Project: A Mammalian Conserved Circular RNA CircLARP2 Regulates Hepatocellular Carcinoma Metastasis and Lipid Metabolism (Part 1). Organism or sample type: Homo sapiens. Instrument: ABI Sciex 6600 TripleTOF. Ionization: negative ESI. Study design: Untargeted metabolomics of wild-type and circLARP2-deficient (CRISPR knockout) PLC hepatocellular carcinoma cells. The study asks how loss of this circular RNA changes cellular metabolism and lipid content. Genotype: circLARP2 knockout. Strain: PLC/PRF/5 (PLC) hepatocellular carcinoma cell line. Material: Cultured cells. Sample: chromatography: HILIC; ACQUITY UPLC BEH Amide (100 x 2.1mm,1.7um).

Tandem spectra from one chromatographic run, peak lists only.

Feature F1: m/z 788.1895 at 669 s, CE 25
{281.250 = 1000, 728.563 = 385, 464.316 = 79, 255.234 = 71, 253.218 = 57}

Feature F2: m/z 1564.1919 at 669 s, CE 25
{281.250 = 1000, 255.234 = 794, 758.572 = 459, 730.576 = 437, 295.265 = 233, 784.589 = 233, 704.565 = 196, 282.253 = 178, 267.234 = 174, 269.250 = 141, 759.576 = 128, 729.564 = 103, 283.264 = 80, 728.566 = 71, 760.581 = 56, 256.238 = 54, 492.347 = 47, 279.234 = 41, 494.326 = 37, 301.897 = 35, 168.043 = 33, 790.595 = 31}

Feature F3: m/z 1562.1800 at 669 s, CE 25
{281.250 = 1000, 758.575 = 412, 728.562 = 396, 255.233 = 221, 267.234 = 93, 755.583 = 90, 269.250 = 87, 295.265 = 83, 282.253 = 72, 327.233 = 72, 283.263 = 69, 774.551 = 61, 731.585 = 60, 253.219 = 60, 464.316 = 56, 756.585 = 54, 754.575 = 53, 279.234 = 49, 730.584 = 46, 732.592 = 42, 256.237 = 40, 494.323 = 32, 742.548 = 31}

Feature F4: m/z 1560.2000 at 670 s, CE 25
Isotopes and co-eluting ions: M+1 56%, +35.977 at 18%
{281.250 = 1000, 255.234 = 482, 754.578 = 467, 730.578 = 418, 282.253 = 156, 327.235 = 117, 774.549 = 104, 755.584 = 98, 729.571 = 88, 490.332 = 62, 464.319 = 55, 756.592 = 47, 728.564 = 43, 779.571 = 34, 790.601 = 33, 303.234 = 31}

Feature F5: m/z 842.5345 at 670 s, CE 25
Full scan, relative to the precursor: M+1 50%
{327.234 = 1000, 782.628 = 794, 774.546 = 554, 283.244 = 429, 464.317 = 271, 168.043 = 161, 306.254 = 114, 305.247 = 102, 78.958 = 84, 229.198 = 67, 446.308 = 66, 301.946 = 59, 304.238 = 54, 307.256 = 53, 781.619 = 41, 140.012 = 37, 303.234 = 33}

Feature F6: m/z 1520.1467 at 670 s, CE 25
{327.234 = 1000, 774.547 = 723, 283.244 = 416, 464.317 = 275, 775.549 = 141, 328.237 = 116, 446.306 = 83, 331.266 = 70, 776.558 = 65, 229.196 = 61, 284.246 = 45, 750.552 = 40, 78.958 = 38, 279.236 = 37, 281.250 = 30}

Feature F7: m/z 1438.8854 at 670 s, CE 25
{290.089 = 1000, 87.008 = 555, 1438.893 = 211, 101.024 = 157, 100.040 = 136, 1277.094 = 112, 677.771 = 107, 420.013 = 102, 167.880 = 98, 615.331 = 95, 344.916 = 90, 215.195 = 90, 538.953 = 88, 515.744 = 86, 107.997 = 79}

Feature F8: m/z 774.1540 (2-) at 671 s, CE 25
{327.234 = 1000, 283.244 = 384, 464.317 = 259, 446.306 = 78, 229.197 = 62}

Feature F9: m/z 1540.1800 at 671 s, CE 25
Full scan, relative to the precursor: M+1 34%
{255.234 = 1000, 281.248 = 761, 256.237 = 547, 705.566 = 482, 760.584 = 381, 303.235 = 369, 759.584 = 330, 282.254 = 288, 283.265 = 267, 279.235 = 229, 706.577 = 189, 301.869 = 185, 146.995 = 168, 249.347 = 166, 77.148 = 154, 352.089 = 151, 269.248 = 149, 91.019 = 142, 168.745 = 142, 102.191 = 132}

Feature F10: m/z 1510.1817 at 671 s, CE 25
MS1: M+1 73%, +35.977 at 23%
{255.234 = 1000, 730.578 = 472, 704.563 = 435, 281.250 = 110, 466.329 = 45, 256.237 = 38, 729.569 = 37, 492.348 = 34, 303.234 = 31}

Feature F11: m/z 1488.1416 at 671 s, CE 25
{279.234 = 1000, 281.249 = 613, 742.543 = 598, 283.265 = 286, 307.265 = 82, 743.548 = 73, 280.238 = 67, 140.011 = 48, 768.556 = 41, 282.252 = 40, 284.270 = 36, 78.959 = 32, 255.233 = 31}

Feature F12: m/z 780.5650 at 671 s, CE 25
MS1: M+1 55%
{303.234 = 1000, 305.250 = 818, 255.234 = 562, 331.266 = 449, 730.580 = 273, 304.238 = 248, 281.251 = 193, 269.251 = 164, 283.267 = 132, 492.349 = 86, 319.267 = 79, 259.245 = 73, 297.279 = 70, 569.969 = 54, 493.357 = 52, 295.264 = 51, 444.700 = 50, 302.190 = 48, 224.070 = 41}

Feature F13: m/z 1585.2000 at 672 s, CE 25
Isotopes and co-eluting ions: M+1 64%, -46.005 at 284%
{281.249 = 1000, 255.235 = 511, 754.580 = 410, 303.235 = 388, 778.577 = 277, 755.579 = 271, 301.945 = 256, 327.236 = 230, 282.253 = 190, 616.002 = 163, 593.109 = 163, 774.549 = 155, 704.553 = 152, 212.161 = 149}

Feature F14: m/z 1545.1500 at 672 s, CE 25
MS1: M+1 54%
{327.234 = 1000, 774.551 = 552, 775.554 = 454, 283.243 = 417, 328.237 = 392, 464.318 = 262, 284.245 = 124, 465.319 = 89, 446.307 = 79, 281.250 = 71, 155.417 = 64, 503.799 = 56, 280.233 = 56, 290.624 = 55, 173.405 = 55, 225.336 = 49, 123.143 = 48}

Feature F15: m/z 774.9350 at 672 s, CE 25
{327.234 = 1000, 283.244 = 497, 464.317 = 318, 328.238 = 151, 446.307 = 110, 229.197 = 81, 284.247 = 77, 140.011 = 49, 465.321 = 48, 196.038 = 44, 78.958 = 34}

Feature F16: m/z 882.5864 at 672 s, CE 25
{281.250 = 1000, 822.606 = 843, 305.250 = 679, 333.281 = 615, 359.297 = 441, 255.233 = 406, 112.985 = 330, 309.281 = 233, 307.266 = 125, 279.234 = 75, 335.297 = 70, 168.043 = 56, 331.267 = 55, 253.219 = 33, 558.359 = 33, 534.365 = 32, 301.895 = 31}

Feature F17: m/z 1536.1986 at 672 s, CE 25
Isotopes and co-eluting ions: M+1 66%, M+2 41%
{255.234 = 1000, 730.579 = 996, 281.250 = 351, 731.584 = 76, 492.347 = 62, 790.602 = 47, 282.253 = 42, 256.237 = 38, 729.565 = 32}

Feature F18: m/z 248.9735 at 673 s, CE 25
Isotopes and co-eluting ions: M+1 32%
{248.974 = 1000, 97.105 = 6}

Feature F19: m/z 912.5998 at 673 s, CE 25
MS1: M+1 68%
{112.985 = 1000, 628.618 = 103, 406.364 = 91, 75.950 = 78}

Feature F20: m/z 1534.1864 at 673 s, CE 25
{281.250 = 1000, 255.234 = 579, 728.562 = 528, 730.578 = 439, 754.578 = 138, 704.567 = 73, 253.219 = 69, 788.567 = 57, 327.237 = 52, 464.318 = 47, 282.251 = 37, 729.565 = 36, 466.333 = 33}

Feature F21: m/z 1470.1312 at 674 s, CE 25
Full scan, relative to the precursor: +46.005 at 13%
{305.250 = 1000, 724.532 = 382, 436.285 = 109, 331.266 = 44}

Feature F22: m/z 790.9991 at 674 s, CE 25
{255.234 = 1000, 281.250 = 686, 730.579 = 530, 731.582 = 176, 256.238 = 83, 282.253 = 69, 492.347 = 68, 466.331 = 49}

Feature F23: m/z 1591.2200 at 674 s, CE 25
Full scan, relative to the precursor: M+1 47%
{281.250 = 1000, 255.234 = 467, 784.591 = 411, 730.579 = 395, 785.594 = 382, 282.252 = 344, 731.577 = 336, 295.265 = 334, 256.237 = 112, 267.233 = 96, 296.269 = 77, 520.345 = 72, 305.246 = 42, 81.522 = 41, 490.220 = 41, 198.217 = 40, 681.849 = 40, 78.070 = 40, 245.344 = 39, 106.710 = 36, 82.943 = 36}

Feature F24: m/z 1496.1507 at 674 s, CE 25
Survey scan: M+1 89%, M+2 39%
{331.265 = 1000, 305.250 = 951, 750.548 = 628, 436.286 = 136, 327.235 = 93, 724.532 = 77, 328.239 = 72, 306.255 = 66, 776.554 = 62, 462.299 = 62, 303.235 = 52, 775.554 = 49, 283.243 = 47, 357.281 = 46, 332.270 = 42, 78.959 = 40, 774.562 = 36, 418.276 = 35, 305.209 = 35, 751.551 = 31, 1331.958 = 30, 301.952 = 30, 287.275 = 30}

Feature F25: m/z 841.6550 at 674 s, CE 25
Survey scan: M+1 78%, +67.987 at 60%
{781.622 = 1000, 168.043 = 209, 303.234 = 126, 304.238 = 122, 305.249 = 117, 78.958 = 114, 307.266 = 95, 308.268 = 70, 283.265 = 66, 754.553 = 63, 306.253 = 60, 152.995 = 52, 284.269 = 37, 419.258 = 36}

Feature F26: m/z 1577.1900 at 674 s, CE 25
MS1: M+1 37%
{281.250 = 1000, 255.234 = 523, 731.574 = 331, 770.576 = 315, 771.577 = 283, 730.580 = 264, 282.252 = 261, 112.985 = 194, 1508.056 = 171, 327.233 = 164, 76.514 = 162, 1522.990 = 161, 267.596 = 160, 279.237 = 155, 584.709 = 152, 109.864 = 146, 301.851 = 145, 204.387 = 138, 101.850 = 131}

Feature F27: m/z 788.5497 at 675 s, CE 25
{281.250 = 1000, 728.563 = 356, 253.218 = 121, 255.234 = 111, 464.317 = 75, 283.266 = 53, 701.516 = 32, 419.257 = 32}

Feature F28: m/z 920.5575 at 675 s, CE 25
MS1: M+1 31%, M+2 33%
{174.956 = 1000, 146.961 = 320, 243.082 = 40, 118.966 = 40, 238.890 = 37, 903.288 = 37}

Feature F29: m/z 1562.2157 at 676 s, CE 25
{281.250 = 1000, 756.594 = 447, 730.579 = 413, 255.234 = 197, 282.254 = 76, 755.590 = 57, 731.582 = 48, 492.350 = 46}

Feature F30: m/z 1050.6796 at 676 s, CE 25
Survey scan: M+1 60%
{1050.682 = 1000, 386.275 = 42, 152.987 = 39, 120.943 = 35}

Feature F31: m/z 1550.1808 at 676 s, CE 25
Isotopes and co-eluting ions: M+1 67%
{281.250 = 1000, 744.563 = 484, 255.233 = 461, 730.580 = 398, 305.250 = 216, 357.281 = 215, 331.265 = 156, 327.234 = 127, 253.215 = 97, 382.688 = 95, 160.965 = 95, 94.626 = 90, 156.747 = 89, 160.101 = 89, 130.240 = 88, 104.299 = 79, 123.044 = 77, 130.277 = 76, 302.467 = 74}

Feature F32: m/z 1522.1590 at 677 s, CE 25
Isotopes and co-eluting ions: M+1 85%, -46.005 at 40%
{357.281 = 1000, 776.562 = 570, 327.235 = 146, 331.266 = 140, 305.249 = 129, 436.285 = 105, 775.552 = 91, 328.239 = 63, 750.548 = 51, 730.578 = 47, 418.277 = 43, 716.559 = 42, 777.562 = 42, 281.250 = 41, 774.548 = 39, 78.958 = 34, 283.244 = 34, 464.320 = 30}

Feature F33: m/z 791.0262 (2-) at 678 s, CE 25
{281.250 = 1000, 730.579 = 745, 731.582 = 499, 255.234 = 317, 282.253 = 148, 466.333 = 69, 253.219 = 44, 256.237 = 35}

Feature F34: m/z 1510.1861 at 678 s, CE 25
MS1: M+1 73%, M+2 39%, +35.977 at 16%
{255.234 = 1000, 730.579 = 796, 704.561 = 719, 281.250 = 619, 301.950 = 188, 466.333 = 129, 448.135 = 63, 113.872 = 60, 78.126 = 58, 101.506 = 57, 123.424 = 54, 100.083 = 50, 101.744 = 45}

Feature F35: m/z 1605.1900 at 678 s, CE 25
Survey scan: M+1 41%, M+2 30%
{112.985 = 1000, 281.250 = 122, 730.581 = 49, 731.591 = 43, 794.202 = 33, 138.063 = 32}

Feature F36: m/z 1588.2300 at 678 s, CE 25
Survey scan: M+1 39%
{281.250 = 1000, 756.595 = 574, 731.583 = 140, 303.233 = 136, 781.612 = 122, 782.610 = 116, 282.252 = 110, 304.238 = 88, 774.542 = 86, 492.350 = 86, 780.596 = 73, 327.232 = 58, 757.598 = 58, 730.576 = 53, 255.232 = 48, 452.997 = 47, 1264.364 = 47, 1162.537 = 44, 305.252 = 44, 755.585 = 43, 96.959 = 43, 155.420 = 40, 81.720 = 37, 181.906 = 37}

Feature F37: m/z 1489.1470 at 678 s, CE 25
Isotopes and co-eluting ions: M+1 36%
{281.250 = 1000, 279.233 = 809, 743.542 = 549, 742.541 = 447, 307.266 = 335, 283.265 = 284, 282.253 = 249, 280.237 = 221, 308.269 = 136, 255.234 = 124, 284.268 = 72, 281.282 = 69, 253.220 = 59, 480.309 = 46, 698.333 = 44, 196.039 = 44, 625.416 = 44, 1014.817 = 43, 798.434 = 40, 265.732 = 39, 96.040 = 37}

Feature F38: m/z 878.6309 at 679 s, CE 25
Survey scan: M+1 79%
{818.618 = 1000, 357.283 = 977, 327.234 = 665, 108.101 = 241, 283.247 = 231, 816.466 = 202, 148.069 = 193, 83.026 = 181, 147.824 = 179}

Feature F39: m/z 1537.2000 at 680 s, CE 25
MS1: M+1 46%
{281.250 = 1000, 730.579 = 739, 731.582 = 652, 282.253 = 268, 255.234 = 216, 253.218 = 79, 466.333 = 70, 256.237 = 54, 790.601 = 33, 791.608 = 31}

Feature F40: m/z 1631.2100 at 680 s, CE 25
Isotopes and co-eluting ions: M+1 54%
{112.985 = 1000, 281.250 = 109, 778.372 = 76, 301.947 = 76, 355.651 = 71, 91.588 = 71, 848.155 = 70, 174.960 = 68, 332.274 = 63, 339.179 = 61}
